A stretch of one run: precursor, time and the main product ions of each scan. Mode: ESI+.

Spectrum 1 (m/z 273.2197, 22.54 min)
255.2214 ... 999
245.3078 ... 447
217.1458 ... 282
147.1103 ... 205
191.1809 ... 200
201.0916 ... 189
203.1554 ... 174
165.1968 ... 153
167.1577 ... 96
135.0416 ... 85
177.0429 ... 85
213.1450 ... 80
229.2620 ... 71
199.2074 ... 70
121.0498 ... 66
215.1135 ... 65
231.1651 ... 64
159.0851 ... 60

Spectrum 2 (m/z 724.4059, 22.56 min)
707.5086 ... 999
715.6958 ... 628
706.4517 ... 604
638.3779 ... 395
661.5792 ... 378
689.5714 ... 326
611.6315 ... 258
637.4398 ... 249
309.3178 ... 241
310.3754 ... 219
665.4238 ... 211
690.5847 ... 209
664.5307 ... 191
532.5500 ... 178
364.3149 ... 177
666.4716 ... 169
675.5266 ... 165
562.0800 ... 160

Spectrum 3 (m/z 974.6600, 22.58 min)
957.6989 ... 999
283.2458 ... 400
957.0209 ... 114

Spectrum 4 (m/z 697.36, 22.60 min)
283.2616 ... 999
639.3139 ... 770
340.0033 ... 718
309.2805 ... 500
102.1269 ... 463
115.1189 ... 320
436.8957 ... 291
137.8812 ... 273
253.1212 ... 271
420.2747 ... 258
111.1265 ... 250

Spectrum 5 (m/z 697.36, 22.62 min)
680.4458 ... 999
639.4127 ... 546
679.6285 ... 509
637.3987 ... 479
323.3187 ... 379
610.5917 ... 212
638.4277 ... 190
655.3996 ... 172
340.0296 ... 149
283.2430 ... 145
599.5616 ... 104
688.8698 ... 98
661.7906 ... 87
651.5947 ... 85
636.3825 ... 74
606.8810 ... 61
609.4856 ... 55
310.3015 ... 54

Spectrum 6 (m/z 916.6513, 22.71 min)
899.6473 ... 999
309.2755 ... 444
637.3418 ... 139
856.7093 ... 89
441.2973 ... 47
353.2685 ... 46

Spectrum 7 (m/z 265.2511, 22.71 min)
265.2509 ... 999
247.2411 ... 170
97.1004 ... 120
109.1006 ... 115
95.0848 ... 114
135.1162 ... 92
123.1163 ... 89
111.1162 ... 86
121.1006 ... 81
149.1319 ... 78
111.0797 ... 71
139.1111 ... 69
125.0955 ... 68
163.1473 ... 64
137.1320 ... 63
177.1629 ... 52
97.0642 ... 48
107.0849 ... 47

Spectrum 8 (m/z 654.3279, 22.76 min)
581.2403 ... 999
637.3019 ... 296
525.1735 ... 261
393.0857 ... 76
383.0739 ... 57
113.1056 ... 57
334.0404 ... 55
469.1005 ... 52
423.1295 ... 47

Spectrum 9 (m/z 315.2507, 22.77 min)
101.0227 ... 999

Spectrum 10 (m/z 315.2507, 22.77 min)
199.0750 ... 999
101.0079 ... 672
217.1053 ... 147
57.0166 ... 128
297.2315 ... 88

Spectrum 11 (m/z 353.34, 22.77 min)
109.1005 ... 999
123.1162 ... 781
151.1474 ... 614
111.1162 ... 528
95.0848 ... 472
97.1004 ... 459
137.1318 ... 458
191.1786 ... 311
149.1317 ... 271
165.1630 ... 159
125.1318 ... 152
127.1112 ... 152
135.1163 ... 151
193.1946 ... 114
335.2914 ... 101
121.1005 ... 101
177.1629 ... 100
163.1474 ... 93

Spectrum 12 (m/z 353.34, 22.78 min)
335.2990 ... 999
151.1387 ... 821
317.3239 ... 676
193.1726 ... 623
109.0907 ... 584
123.1165 ... 550
336.3262 ... 459
191.1540 ... 390
137.1360 ... 322
95.0741 ... 289
179.1644 ... 255
125.1105 ... 214
233.1861 ... 174
97.1200 ... 173
309.3766 ... 163
275.2601 ... 144
127.0378 ... 142
293.2960 ... 123

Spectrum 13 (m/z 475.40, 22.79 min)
419.2073 ... 999
363.2960 ... 314
321.3131 ... 76
460.4217 ... 72
457.3178 ... 57

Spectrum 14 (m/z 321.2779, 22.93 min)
304.2773 ... 999
305.2798 ... 818
220.1337 ... 370
280.1732 ... 157
209.1394 ... 125
287.2463 ... 122
262.2589 ... 108
195.2353 ... 108
109.1010 ... 108
277.1695 ... 106
263.3002 ... 105
210.0973 ... 93
179.1593 ... 92
223.2422 ... 91
266.3299 ... 89
239.2129 ... 83
111.1349 ... 80
255.1330 ... 79

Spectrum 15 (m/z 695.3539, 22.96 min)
678.5021 ... 999
686.9427 ... 769
635.6130 ... 323
677.4856 ... 269
639.2996 ... 96
665.5280 ... 79
311.3290 ... 71
637.4138 ... 68
507.5103 ... 49

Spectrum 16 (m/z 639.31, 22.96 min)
583.2463 ... 999
527.1844 ... 291
582.2431 ... 208
639.3110 ... 203
369.1808 ... 167
611.3232 ... 139
526.1816 ... 135
394.0882 ... 75
395.0900 ... 68
433.1521 ... 42
393.0846 ... 41

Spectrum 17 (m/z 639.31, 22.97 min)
583.3283 ... 999
611.3910 ... 288
582.5096 ... 257

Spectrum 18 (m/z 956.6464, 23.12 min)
939.7129 ... 999
309.3084 ... 379
896.7005 ... 162
938.7783 ... 67
227.1326 ... 58

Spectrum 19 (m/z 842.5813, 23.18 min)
825.6658 ... 999
283.2531 ... 307
825.0541 ... 118

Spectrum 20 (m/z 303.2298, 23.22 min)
303.2336 ... 999
201.1671 ... 819
285.2675 ... 318
191.1697 ... 209
219.1630 ... 150
233.1812 ... 107
149.0841 ... 105
177.1318 ... 71
257.2914 ... 68
247.2866 ... 66
217.2611 ... 51
245.1804 ... 41
135.0685 ... 36

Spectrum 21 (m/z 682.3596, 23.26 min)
581.2397 ... 999
525.1774 ... 461
393.0844 ... 234
337.0219 ... 129
637.3018 ... 108
469.1161 ... 60

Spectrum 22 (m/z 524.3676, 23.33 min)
506.3608 ... 999
469.0952 ... 299
184.0522 ... 250

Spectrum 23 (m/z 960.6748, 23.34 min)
309.2771 ... 999
133.0853 ... 102

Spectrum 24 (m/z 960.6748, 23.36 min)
943.7379 ... 999
309.2588 ... 526
943.1240 ... 158
900.6861 ... 80
353.2695 ... 72
441.2440 ... 64

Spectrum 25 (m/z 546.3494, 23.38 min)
487.2875 ... 999
529.3918 ... 172
528.3846 ... 123
488.2202 ... 51

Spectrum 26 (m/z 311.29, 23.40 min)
293.2603 ... 999
275.2380 ... 496
311.2888 ... 379
191.1646 ... 177
149.1384 ... 126
95.1048 ... 103
165.1930 ... 98
125.0923 ... 87
97.0916 ... 84
177.1734 ... 78
137.1620 ... 78
255.2076 ... 77
279.2182 ... 75
111.1477 ... 70
179.1664 ... 59
205.1862 ... 59
127.1200 ... 48
253.2798 ... 43

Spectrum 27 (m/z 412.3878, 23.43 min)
394.2935 ... 999
395.3669 ... 662
376.3597 ... 411
356.2807 ... 331
367.2803 ... 283
141.1150 ... 212
239.0202 ... 202
355.2930 ... 145
354.3864 ... 139
352.3022 ... 137
377.3427 ... 134
283.1859 ... 133
339.1814 ... 122
227.1072 ... 118
130.1755 ... 100
370.3024 ... 96
366.2840 ... 94
375.7150 ... 82

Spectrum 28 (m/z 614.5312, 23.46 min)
502.4828 ... 999
596.5406 ... 456
475.4402 ... 255
503.4708 ... 136
597.5104 ... 113
460.4311 ... 106
501.4536 ... 77

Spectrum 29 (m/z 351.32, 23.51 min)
333.3282 ... 999
293.3003 ... 347
315.3034 ... 162
109.1423 ... 135
151.1434 ... 118
239.2181 ... 95
191.2039 ... 83
123.1126 ... 81
165.1512 ... 63
334.3667 ... 63
207.1779 ... 57
335.2849 ... 49
275.3073 ... 45
291.3179 ... 42
149.1026 ... 42
295.2520 ... 41
189.2167 ... 40

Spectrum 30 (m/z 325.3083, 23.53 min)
109.1005 ... 999
123.1162 ... 902
325.3051 ... 756
95.0848 ... 737
97.1005 ... 513
137.1319 ... 450
151.1474 ... 420
111.1162 ... 368
121.1005 ... 334
135.0798 ... 308
135.1162 ... 301
149.1318 ... 280
163.1472 ... 238
227.1421 ... 233
165.1633 ... 220
107.0848 ... 197
99.0797 ... 163
191.1792 ... 150

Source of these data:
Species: Homo sapiens
Mass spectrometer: LTQ Orbitrap Velos
Method: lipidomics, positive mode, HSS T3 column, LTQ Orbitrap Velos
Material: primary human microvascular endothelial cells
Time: 12 h
Extract: MPLEx chloroform phase (lipids)
Treatment: mock infection
Data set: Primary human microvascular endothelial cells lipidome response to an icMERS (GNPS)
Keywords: omics, lipidomics, MERS-CoV
